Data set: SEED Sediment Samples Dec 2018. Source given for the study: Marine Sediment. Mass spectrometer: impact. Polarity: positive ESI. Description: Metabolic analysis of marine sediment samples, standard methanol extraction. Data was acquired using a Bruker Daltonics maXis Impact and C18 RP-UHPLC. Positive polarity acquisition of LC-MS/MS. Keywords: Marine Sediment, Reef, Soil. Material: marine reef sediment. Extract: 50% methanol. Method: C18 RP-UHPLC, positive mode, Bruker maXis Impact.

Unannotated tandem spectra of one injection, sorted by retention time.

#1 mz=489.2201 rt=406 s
Peak: 146.9809 / 24, Peak: 203.0438 / 7, Peak: 221.0528 / 10, Peak: 321.1421 / 30, Peak: 421.2317 / 100, Peak: 422.2369 / 22

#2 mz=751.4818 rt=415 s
Peak: 751.4817 / 100

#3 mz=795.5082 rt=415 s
Peak: 227.2014 / 1, Peak: 795.5081 / 100

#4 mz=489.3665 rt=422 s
Peak: 120.9661 / 9, Peak: 171.0994 / 23, Peak: 208.0950 / 8, Peak: 210.1103 / 88, Peak: 250.2148 / 10, Peak: 251.0648 / 100, Peak: 320.2547 / 18, Peak: 363.1895 / 18, Peak: 487.3261 / 42, Peak: 489.3617 / 20

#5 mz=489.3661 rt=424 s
Peak: 210.1098 / 100, Peak: 211.1129 / 10, Peak: 251.0667 / 5, Peak: 302.2461 / 8, Peak: 489.3676 / 10

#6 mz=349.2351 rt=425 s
Peak: 347.2767 / 2, Peak: 349.2345 / 100

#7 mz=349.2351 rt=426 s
Peak: 349.1854 / 33, Peak: 349.2348 / 100

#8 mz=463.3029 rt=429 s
Peak: 152.1064 / 7, Peak: 170.1155 / 28, Peak: 337.1593 / 5, Peak: 463.3033 / 100

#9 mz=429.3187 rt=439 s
Peak: 158.9653 / 2, Peak: 226.9509 / 1, Peak: 311.2939 / 19, Peak: 312.2982 / 4, Peak: 429.3186 / 100

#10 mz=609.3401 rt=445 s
Peak: 200.9503 / 29, Peak: 243.2100 / 5, Peak: 336.9225 / 8, Peak: 606.4202 / 7, Peak: 606.4688 / 5, Peak: 607.3810 / 8, Peak: 609.3401 / 100

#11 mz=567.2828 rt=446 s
Peak: 90.9776 / 7, Peak: 158.9642 / 3, Peak: 226.9491 / 5, Peak: 227.1975 / 3, Peak: 565.3754 / 6, Peak: 567.2813 / 100

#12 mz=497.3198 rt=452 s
Peak: 90.9767 / 3, Peak: 158.9645 / 7, Peak: 180.1348 / 2, Peak: 198.1507 / 11, Peak: 199.1496 / 3, Peak: 497.3171 / 100

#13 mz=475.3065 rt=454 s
Peak: 128.9517 / 6, Peak: 200.9510 / 11, Peak: 475.3044 / 100

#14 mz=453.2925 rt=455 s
Peak: 103.0773 / 3, Peak: 453.2927 / 100

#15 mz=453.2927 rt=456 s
Peak: 453.2904 / 100, Peak: 453.5083 / 7

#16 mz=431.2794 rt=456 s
Peak: 90.9752 / 9, Peak: 158.9651 / 8, Peak: 311.2967 / 8, Peak: 429.2556 / 6, Peak: 431.2798 / 100

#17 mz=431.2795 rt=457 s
Peak: 90.9751 / 27, Peak: 128.9519 / 14, Peak: 154.1277 / 21, Peak: 158.9637 / 65, Peak: 311.2952 / 18, Peak: 429.3042 / 12, Peak: 431.2802 / 100

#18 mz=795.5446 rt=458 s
Peak: 795.5435 / 100

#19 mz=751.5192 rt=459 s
Peak: 226.9510 / 1, Peak: 751.5189 / 100

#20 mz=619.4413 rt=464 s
Peak: 393.9715 / 3, Peak: 413.9774 / 2, Peak: 415.9730 / 1, Peak: 455.9854 / 2, Peak: 475.9935 / 2, Peak: 477.9882 / 4, Peak: 540.0074 / 13, Peak: 541.0040 / 1, Peak: 558.0155 / 3, Peak: 619.4391 / 100

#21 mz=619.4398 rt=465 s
Peak: 331.9542 / 1, Peak: 393.9722 / 3, Peak: 413.9756 / 2, Peak: 415.9707 / 2, Peak: 455.9910 / 3, Peak: 475.9971 / 3, Peak: 477.9891 / 5, Peak: 540.0062 / 14, Peak: 558.0156 / 5, Peak: 619.4398 / 100

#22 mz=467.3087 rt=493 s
Peak: 467.3090 / 100

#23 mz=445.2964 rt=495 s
Peak: 128.9543 / 14, Peak: 164.1041 / 10, Peak: 443.3343 / 10, Peak: 445.2939 / 100

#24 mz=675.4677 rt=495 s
Peak: 90.9758 / 3, Peak: 158.9612 / 2, Peak: 200.9520 / 29, Peak: 216.9203 / 6, Peak: 226.9481 / 5, Peak: 268.9386 / 3, Peak: 336.9305 / 9, Peak: 675.4657 / 100

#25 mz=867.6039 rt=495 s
Peak: 200.9522 / 5, Peak: 226.9512 / 6, Peak: 336.9288 / 3, Peak: 867.6025 / 100

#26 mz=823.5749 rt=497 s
Peak: 158.9626 / 1, Peak: 200.9517 / 1, Peak: 218.9168 / 1, Peak: 226.9490 / 2, Peak: 821.6127 / 1, Peak: 823.5753 / 100

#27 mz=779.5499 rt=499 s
Peak: 226.9519 / 1, Peak: 301.2089 / 1, Peak: 437.1963 / 1, Peak: 779.5491 / 100

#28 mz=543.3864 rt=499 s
Peak: 200.9516 / 10, Peak: 216.9241 / 2, Peak: 256.2690 / 1, Peak: 311.2950 / 1, Peak: 540.5381 / 2, Peak: 543.3872 / 100

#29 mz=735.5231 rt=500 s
Peak: 200.9529 / 2, Peak: 226.9514 / 1, Peak: 735.5229 / 100

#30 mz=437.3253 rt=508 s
Peak: 184.8870 / 4, Peak: 185.8884 / 3, Peak: 435.3060 / 4, Peak: 437.3246 / 100

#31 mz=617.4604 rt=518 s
Peak: 289.9433 / 4, Peak: 331.9535 / 4, Peak: 393.9695 / 5, Peak: 455.9879 / 6, Peak: 475.9930 / 6, Peak: 477.9885 / 14, Peak: 540.0053 / 32, Peak: 558.0185 / 13, Peak: 615.5045 / 8, Peak: 617.4600 / 100

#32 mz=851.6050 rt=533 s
Peak: 200.9527 / 3, Peak: 226.9488 / 2, Peak: 242.9405 / 2, Peak: 310.9278 / 2, Peak: 378.9190 / 2, Peak: 446.9001 / 2, Peak: 514.8896 / 2, Peak: 851.6085 / 100

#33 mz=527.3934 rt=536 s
Peak: 184.8890 / 13, Peak: 200.9505 / 12, Peak: 226.9522 / 3, Peak: 252.8763 / 5, Peak: 320.8648 / 3, Peak: 525.2891 / 8, Peak: 525.3649 / 4, Peak: 527.3950 / 100

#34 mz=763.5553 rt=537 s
Peak: 158.9653 / 2, Peak: 200.9519 / 4, Peak: 216.9233 / 3, Peak: 226.9498 / 14, Peak: 352.8991 / 4, Peak: 420.8919 / 3, Peak: 422.8813 / 2, Peak: 430.9103 / 2, Peak: 437.1951 / 2, Peak: 763.5562 / 100

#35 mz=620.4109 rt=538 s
Peak: 331.9520 / 12, Peak: 393.9706 / 14, Peak: 413.9799 / 9, Peak: 415.9725 / 13, Peak: 455.9887 / 17, Peak: 475.9950 / 17, Peak: 477.9911 / 30, Peak: 540.0062 / 100, Peak: 558.0167 / 32, Peak: 617.4975 / 11

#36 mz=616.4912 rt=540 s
Peak: 216.9217 / 7, Peak: 319.2256 / 10, Peak: 320.2551 / 13, Peak: 393.9749 / 11, Peak: 455.9895 / 5, Peak: 475.9996 / 9, Peak: 477.9862 / 9, Peak: 540.0089 / 32, Peak: 558.0148 / 12, Peak: 616.4917 / 100

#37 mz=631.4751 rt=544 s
Peak: 90.9760 / 3, Peak: 158.9625 / 5, Peak: 184.8871 / 3, Peak: 220.1314 / 4, Peak: 226.9510 / 14, Peak: 236.1271 / 2, Peak: 294.8652 / 5, Peak: 413.2697 / 3, Peak: 631.4751 / 100

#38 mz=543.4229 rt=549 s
Peak: 64.9806 / 1, Peak: 184.8902 / 3, Peak: 200.9523 / 25, Peak: 226.9509 / 2, Peak: 252.8732 / 3, Peak: 256.2620 / 1, Peak: 311.2943 / 2, Peak: 320.8632 / 1, Peak: 543.4243 / 100

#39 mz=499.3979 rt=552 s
Peak: 90.9772 / 25, Peak: 158.9637 / 47, Peak: 184.8888 / 19, Peak: 185.8902 / 5, Peak: 226.9512 / 36, Peak: 252.8753 / 5, Peak: 496.3270 / 5, Peak: 499.3965 / 100

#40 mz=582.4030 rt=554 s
Peak: 184.8856 / 11, Peak: 200.9515 / 5, Peak: 216.9423 / 4, Peak: 226.9493 / 5, Peak: 242.8472 / 7, Peak: 252.8755 / 13, Peak: 310.8326 / 6, Peak: 579.5004 / 5, Peak: 580.6048 / 5, Peak: 582.4026 / 100

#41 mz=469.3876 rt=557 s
Peak: 184.8883 / 4, Peak: 200.9526 / 13, Peak: 469.3863 / 100

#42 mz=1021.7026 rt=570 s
Peak: 90.9750 / 3, Peak: 158.9633 / 7, Peak: 200.9507 / 3, Peak: 226.9521 / 25, Peak: 336.9316 / 3, Peak: 378.9142 / 2, Peak: 430.9146 / 3, Peak: 446.9015 / 3, Peak: 650.8720 / 3, Peak: 1021.7015 / 100

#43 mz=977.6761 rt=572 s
Peak: 158.9626 / 4, Peak: 200.9518 / 3, Peak: 226.9498 / 12, Peak: 336.9275 / 2, Peak: 362.9301 / 3, Peak: 368.8852 / 2, Peak: 430.9113 / 2, Peak: 498.9041 / 3, Peak: 572.8488 / 3, Peak: 977.6753 / 100

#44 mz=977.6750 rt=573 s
Peak: 158.9635 / 21, Peak: 200.9501 / 13, Peak: 216.9242 / 8, Peak: 226.9515 / 58, Peak: 336.9288 / 9, Peak: 362.9254 / 21, Peak: 378.9198 / 9, Peak: 430.9127 / 14, Peak: 572.8476 / 9, Peak: 977.6755 / 100

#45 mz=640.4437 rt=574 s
Peak: 200.9496 / 27, Peak: 226.9555 / 6, Peak: 252.8770 / 4, Peak: 283.2638 / 7, Peak: 284.2654 / 7, Peak: 311.2946 / 14, Peak: 637.1479 / 4, Peak: 638.1439 / 4, Peak: 638.6045 / 5, Peak: 640.4444 / 100

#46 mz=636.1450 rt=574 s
Peak: 90.9767 / 18, Peak: 158.9641 / 43, Peak: 200.9534 / 15, Peak: 226.9521 / 100, Peak: 283.2625 / 14, Peak: 294.8644 / 19, Peak: 311.2939 / 16, Peak: 362.8501 / 13, Peak: 633.1464 / 16, Peak: 636.1461 / 17

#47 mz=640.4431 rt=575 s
Peak: 200.9519 / 22, Peak: 226.9522 / 8, Peak: 283.2635 / 12, Peak: 300.9023 / 3, Peak: 311.2956 / 10, Peak: 320.8556 / 3, Peak: 368.8847 / 4, Peak: 637.1637 / 3, Peak: 638.6052 / 5, Peak: 640.4458 / 100

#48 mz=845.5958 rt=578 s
Peak: 158.9643 / 2, Peak: 200.9525 / 4, Peak: 216.9223 / 1, Peak: 226.9501 / 2, Peak: 242.9401 / 1, Peak: 310.9251 / 1, Peak: 336.9265 / 2, Peak: 368.8924 / 1, Peak: 378.9115 / 1, Peak: 845.5958 / 100

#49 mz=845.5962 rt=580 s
Peak: 158.9641 / 3, Peak: 200.9522 / 4, Peak: 226.9513 / 5, Peak: 232.9126 / 1, Peak: 310.9260 / 2, Peak: 336.9264 / 3, Peak: 370.8852 / 1, Peak: 378.9119 / 3, Peak: 436.8784 / 1, Peak: 845.5958 / 100

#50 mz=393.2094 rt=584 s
Peak: 90.9765 / 13, Peak: 158.9634 / 6, Peak: 226.9540 / 4, Peak: 391.1927 / 8, Peak: 393.2097 / 100

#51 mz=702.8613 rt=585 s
Peak: 90.9774 / 6, Peak: 158.9636 / 40, Peak: 200.9544 / 11, Peak: 216.9242 / 6, Peak: 226.9509 / 100, Peak: 294.8595 / 6, Peak: 362.8552 / 6, Peak: 362.9282 / 15, Peak: 430.9132 / 5, Peak: 669.9694 / 5

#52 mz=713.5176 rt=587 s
Peak: 713.5179 / 100

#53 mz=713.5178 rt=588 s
Peak: 200.9519 / 1, Peak: 216.9210 / 1, Peak: 226.9494 / 1, Peak: 310.9279 / 1, Peak: 713.5184 / 100

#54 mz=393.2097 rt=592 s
Peak: 90.9762 / 7, Peak: 158.9655 / 4, Peak: 226.9492 / 5, Peak: 393.2090 / 100

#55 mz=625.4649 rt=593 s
Peak: 158.9623 / 2, Peak: 216.9227 / 2, Peak: 226.9517 / 3, Peak: 393.9713 / 2, Peak: 477.9904 / 2, Peak: 540.0064 / 5, Peak: 622.0293 / 43, Peak: 623.0314 / 9, Peak: 625.4653 / 100

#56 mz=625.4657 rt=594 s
Peak: 158.9649 / 7, Peak: 216.9211 / 5, Peak: 226.9515 / 9, Peak: 393.9697 / 4, Peak: 475.9945 / 4, Peak: 477.9896 / 6, Peak: 540.0068 / 15, Peak: 622.0293 / 100, Peak: 623.0323 / 25, Peak: 625.4648 / 68

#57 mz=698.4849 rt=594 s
Peak: 158.9634 / 37, Peak: 200.9487 / 15, Peak: 216.9229 / 6, Peak: 218.9178 / 5, Peak: 226.9513 / 100, Peak: 294.9406 / 9, Peak: 362.9221 / 8, Peak: 430.8430 / 4, Peak: 430.9127 / 5, Peak: 698.4852 / 88

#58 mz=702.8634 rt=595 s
Peak: 158.9643 / 21, Peak: 200.9530 / 12, Peak: 226.9515 / 100, Peak: 294.9375 / 6, Peak: 362.9230 / 14, Peak: 430.9124 / 8, Peak: 699.4811 / 10, Peak: 699.9895 / 9

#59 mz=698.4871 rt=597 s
Peak: 90.9773 / 6, Peak: 158.9646 / 25, Peak: 200.9518 / 24, Peak: 216.9222 / 6, Peak: 226.9514 / 100, Peak: 227.9560 / 7, Peak: 294.9367 / 12, Peak: 362.9243 / 12, Peak: 696.4639 / 6, Peak: 698.4860 / 100

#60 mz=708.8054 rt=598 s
Peak: 90.9761 / 7, Peak: 158.9642 / 22, Peak: 174.9519 / 11, Peak: 200.9523 / 100, Peak: 226.9520 / 24, Peak: 232.9107 / 13, Peak: 310.9297 / 13, Peak: 336.9278 / 27, Peak: 404.9138 / 8, Peak: 707.1569 / 10

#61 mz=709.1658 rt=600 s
Peak: 158.9646 / 26, Peak: 200.9515 / 100, Peak: 216.9243 / 12, Peak: 226.9515 / 25, Peak: 232.9113 / 16, Peak: 310.9268 / 12, Peak: 336.9287 / 27, Peak: 368.8883 / 10, Peak: 707.1695 / 11, Peak: 709.1619 / 38

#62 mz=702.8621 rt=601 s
Peak: 90.9777 / 9, Peak: 158.9650 / 25, Peak: 200.9505 / 9, Peak: 216.9199 / 6, Peak: 226.9507 / 100, Peak: 227.9548 / 5, Peak: 362.8524 / 5, Peak: 362.9272 / 18, Peak: 430.9113 / 6

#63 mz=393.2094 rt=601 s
Peak: 90.9762 / 11, Peak: 158.9641 / 4, Peak: 226.9540 / 5, Peak: 393.2096 / 100

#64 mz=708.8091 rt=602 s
Peak: 90.9779 / 13, Peak: 158.9649 / 8, Peak: 174.9514 / 9, Peak: 200.9521 / 100, Peak: 216.9196 / 9, Peak: 226.9516 / 34, Peak: 232.9103 / 10, Peak: 336.9268 / 27, Peak: 388.8485 / 7, Peak: 707.1642 / 11

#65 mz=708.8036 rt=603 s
Peak: 174.9510 / 9, Peak: 200.9515 / 100, Peak: 216.9221 / 15, Peak: 226.9508 / 47, Peak: 232.9102 / 14, Peak: 310.8345 / 8, Peak: 310.9246 / 13, Peak: 336.9249 / 21, Peak: 368.8871 / 18, Peak: 707.1588 / 9

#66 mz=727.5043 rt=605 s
Peak: 158.9631 / 24, Peak: 200.9514 / 9, Peak: 216.9216 / 26, Peak: 226.9513 / 35, Peak: 252.8766 / 7, Peak: 320.8643 / 21, Peak: 388.8533 / 14, Peak: 685.4327 / 20, Peak: 686.4476 / 9, Peak: 727.5079 / 100

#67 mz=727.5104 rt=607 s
Peak: 158.9616 / 16, Peak: 200.9520 / 20, Peak: 216.9219 / 25, Peak: 218.9221 / 8, Peak: 226.9495 / 39, Peak: 252.8773 / 9, Peak: 320.8630 / 10, Peak: 388.8528 / 7, Peak: 685.4365 / 13, Peak: 727.5080 / 100

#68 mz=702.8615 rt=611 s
Peak: 90.9773 / 9, Peak: 158.9643 / 29, Peak: 200.9505 / 10, Peak: 226.9513 / 100, Peak: 294.9367 / 5, Peak: 362.9240 / 12

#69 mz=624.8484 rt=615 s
Peak: 158.9653 / 4, Peak: 216.9229 / 7, Peak: 226.9508 / 12, Peak: 540.0065 / 9, Peak: 622.0282 / 100, Peak: 623.0327 / 19

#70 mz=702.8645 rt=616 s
Peak: 90.9770 / 6, Peak: 158.9635 / 26, Peak: 200.9511 / 7, Peak: 216.9219 / 5, Peak: 226.9516 / 100, Peak: 294.9410 / 4, Peak: 362.9272 / 12

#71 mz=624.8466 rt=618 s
Peak: 158.9629 / 7, Peak: 216.9222 / 9, Peak: 226.9518 / 12, Peak: 540.0044 / 13, Peak: 558.0161 / 4, Peak: 622.0284 / 100, Peak: 623.0302 / 15

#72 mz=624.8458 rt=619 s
Peak: 158.9637 / 5, Peak: 216.9225 / 11, Peak: 226.9500 / 14, Peak: 455.9884 / 4, Peak: 477.9895 / 6, Peak: 540.0045 / 11, Peak: 622.0279 / 100, Peak: 623.0333 / 13

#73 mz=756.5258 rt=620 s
Peak: 90.9766 / 7, Peak: 158.9644 / 29, Peak: 200.9516 / 15, Peak: 216.9224 / 45, Peak: 218.9197 / 9, Peak: 226.9512 / 100, Peak: 352.8956 / 31, Peak: 362.9240 / 9, Peak: 420.8867 / 15, Peak: 756.5273 / 38

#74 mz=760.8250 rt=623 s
Peak: 158.9644 / 21, Peak: 200.9510 / 6, Peak: 216.9232 / 39, Peak: 218.9194 / 14, Peak: 226.9509 / 100, Peak: 294.9380 / 6, Peak: 352.8973 / 20, Peak: 354.8958 / 8, Peak: 362.9278 / 6, Peak: 420.8895 / 11

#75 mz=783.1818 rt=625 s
Peak: 158.9638 / 35, Peak: 174.9507 / 12, Peak: 200.9530 / 32, Peak: 216.9214 / 40, Peak: 218.9194 / 27, Peak: 226.9511 / 70, Peak: 243.9400 / 12, Peak: 310.9288 / 22, Peak: 378.9145 / 15, Peak: 783.1824 / 100

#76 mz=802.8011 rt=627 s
Peak: 158.9640 / 33, Peak: 200.9509 / 30, Peak: 216.9216 / 11, Peak: 226.9507 / 100, Peak: 294.9401 / 8, Peak: 326.9009 / 7, Peak: 336.9243 / 13, Peak: 362.9256 / 12, Peak: 394.8808 / 11, Peak: 430.9127 / 8

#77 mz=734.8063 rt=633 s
Peak: 90.9774 / 8, Peak: 158.9640 / 37, Peak: 200.9519 / 22, Peak: 216.9220 / 13, Peak: 226.9510 / 100, Peak: 294.9398 / 4, Peak: 336.9239 / 8, Peak: 362.9248 / 13, Peak: 394.8849 / 6, Peak: 430.9228 / 6

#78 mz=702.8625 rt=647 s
Peak: 90.9765 / 5, Peak: 158.9639 / 20, Peak: 226.9514 / 100, Peak: 227.9545 / 4, Peak: 294.9373 / 5, Peak: 362.9254 / 13, Peak: 430.9138 / 6

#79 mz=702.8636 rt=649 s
Peak: 90.9774 / 5, Peak: 158.9636 / 25, Peak: 200.9512 / 7, Peak: 226.9515 / 100, Peak: 227.9537 / 6, Peak: 294.9367 / 5, Peak: 362.9253 / 14, Peak: 430.9183 / 4

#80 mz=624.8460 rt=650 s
Peak: 158.9634 / 13, Peak: 216.9228 / 12, Peak: 218.9191 / 5, Peak: 226.9511 / 24, Peak: 540.0072 / 9, Peak: 622.0284 / 100, Peak: 623.0308 / 17

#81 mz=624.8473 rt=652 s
Peak: 90.9770 / 6, Peak: 158.9633 / 13, Peak: 216.9223 / 15, Peak: 218.9200 / 6, Peak: 226.9507 / 27, Peak: 477.9902 / 5, Peak: 540.0037 / 10, Peak: 622.0298 / 100, Peak: 623.0311 / 16

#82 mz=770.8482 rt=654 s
Peak: 158.9641 / 18, Peak: 200.9510 / 9, Peak: 226.9507 / 100, Peak: 227.9551 / 5, Peak: 294.9364 / 6, Peak: 362.9268 / 21, Peak: 430.9120 / 15

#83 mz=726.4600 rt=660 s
Peak: 226.9508 / 5, Peak: 685.4344 / 100, Peak: 686.4383 / 49, Peak: 687.4411 / 11

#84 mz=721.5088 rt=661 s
Peak: 158.9628 / 5, Peak: 200.9514 / 6, Peak: 216.9203 / 6, Peak: 226.9522 / 18, Peak: 685.4353 / 100, Peak: 686.4401 / 11

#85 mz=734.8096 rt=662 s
Peak: 90.9763 / 5, Peak: 158.9639 / 27, Peak: 200.9548 / 16, Peak: 216.9228 / 10, Peak: 226.9510 / 100, Peak: 227.9538 / 9, Peak: 294.9353 / 5, Peak: 328.8944 / 4, Peak: 362.9246 / 14, Peak: 430.9162 / 6

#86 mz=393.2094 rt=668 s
Peak: 90.9772 / 6, Peak: 132.9851 / 3, Peak: 158.9615 / 10, Peak: 226.9504 / 4, Peak: 391.1885 / 4, Peak: 393.2094 / 100

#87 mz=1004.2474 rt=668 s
Peak: 158.9628 / 22, Peak: 200.9515 / 13, Peak: 216.9230 / 12, Peak: 226.9507 / 100, Peak: 336.9231 / 15, Peak: 362.9278 / 28, Peak: 394.8852 / 13, Peak: 430.9129 / 28, Peak: 598.8432 / 11, Peak: 1004.2451 / 34

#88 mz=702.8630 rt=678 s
Peak: 90.9769 / 7, Peak: 158.9642 / 19, Peak: 226.9512 / 100, Peak: 294.9395 / 6, Peak: 362.9257 / 16, Peak: 430.9136 / 6

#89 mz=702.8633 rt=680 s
Peak: 90.9769 / 8, Peak: 158.9630 / 24, Peak: 226.9512 / 100, Peak: 294.9390 / 7, Peak: 362.9262 / 12, Peak: 430.9146 / 8

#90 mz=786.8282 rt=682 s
Peak: 90.9764 / 19, Peak: 158.9624 / 20, Peak: 174.9500 / 10, Peak: 200.9523 / 31, Peak: 216.9236 / 22, Peak: 226.9517 / 100, Peak: 243.9446 / 11, Peak: 336.9220 / 13, Peak: 362.9312 / 11, Peak: 378.9138 / 17

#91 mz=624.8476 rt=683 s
Peak: 90.9761 / 6, Peak: 158.9640 / 13, Peak: 216.9223 / 18, Peak: 218.9195 / 7, Peak: 226.9507 / 29, Peak: 477.9876 / 4, Peak: 540.0045 / 11, Peak: 622.0272 / 100, Peak: 623.0294 / 18

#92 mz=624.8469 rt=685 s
Peak: 90.9776 / 5, Peak: 158.9637 / 14, Peak: 216.9225 / 23, Peak: 218.9180 / 6, Peak: 226.9511 / 31, Peak: 540.0049 / 10, Peak: 622.0289 / 100, Peak: 623.0322 / 16

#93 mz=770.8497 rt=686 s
Peak: 90.9772 / 5, Peak: 158.9641 / 18, Peak: 226.9508 / 100, Peak: 294.9399 / 8, Peak: 362.9251 / 23, Peak: 430.9120 / 14

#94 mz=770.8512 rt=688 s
Peak: 90.9774 / 5, Peak: 158.9636 / 15, Peak: 200.9529 / 5, Peak: 226.9510 / 100, Peak: 294.9407 / 6, Peak: 362.9248 / 20, Peak: 430.9125 / 13

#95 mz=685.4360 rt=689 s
Peak: 90.9764 / 4, Peak: 158.9639 / 11, Peak: 200.9515 / 9, Peak: 216.9214 / 24, Peak: 218.9200 / 5, Peak: 226.9527 / 31, Peak: 362.9239 / 2, Peak: 416.9702 / 2, Peak: 559.5214 / 5, Peak: 685.4351 / 100

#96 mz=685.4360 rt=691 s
Peak: 80.9485 / 2, Peak: 90.9776 / 5, Peak: 158.9631 / 5, Peak: 200.9529 / 7, Peak: 216.9221 / 27, Peak: 218.9197 / 9, Peak: 226.9512 / 18, Peak: 227.9513 / 3, Peak: 336.9265 / 3, Peak: 685.4338 / 100

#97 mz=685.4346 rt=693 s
Peak: 90.9768 / 7, Peak: 158.9632 / 8, Peak: 200.9498 / 6, Peak: 216.9219 / 26, Peak: 218.9187 / 7, Peak: 226.9505 / 20, Peak: 276.9430 / 3, Peak: 352.8974 / 4, Peak: 420.8849 / 3, Peak: 685.4352 / 100

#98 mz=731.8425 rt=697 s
Peak: 90.9773 / 17, Peak: 158.9647 / 30, Peak: 200.9526 / 9, Peak: 216.9225 / 11, Peak: 218.9183 / 6, Peak: 226.9509 / 100, Peak: 227.9551 / 6, Peak: 362.9230 / 18, Peak: 420.8918 / 6, Peak: 430.9117 / 10

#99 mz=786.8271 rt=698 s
Peak: 124.0845 / 8, Peak: 158.9642 / 25, Peak: 216.9225 / 18, Peak: 218.9201 / 9, Peak: 226.9510 / 100, Peak: 243.9391 / 9, Peak: 310.9204 / 9, Peak: 336.9261 / 9, Peak: 430.9123 / 11, Peak: 447.9003 / 8

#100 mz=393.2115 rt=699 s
Peak: 90.9765 / 11, Peak: 158.9629 / 20, Peak: 226.9517 / 7, Peak: 391.1978 / 5, Peak: 393.2087 / 100
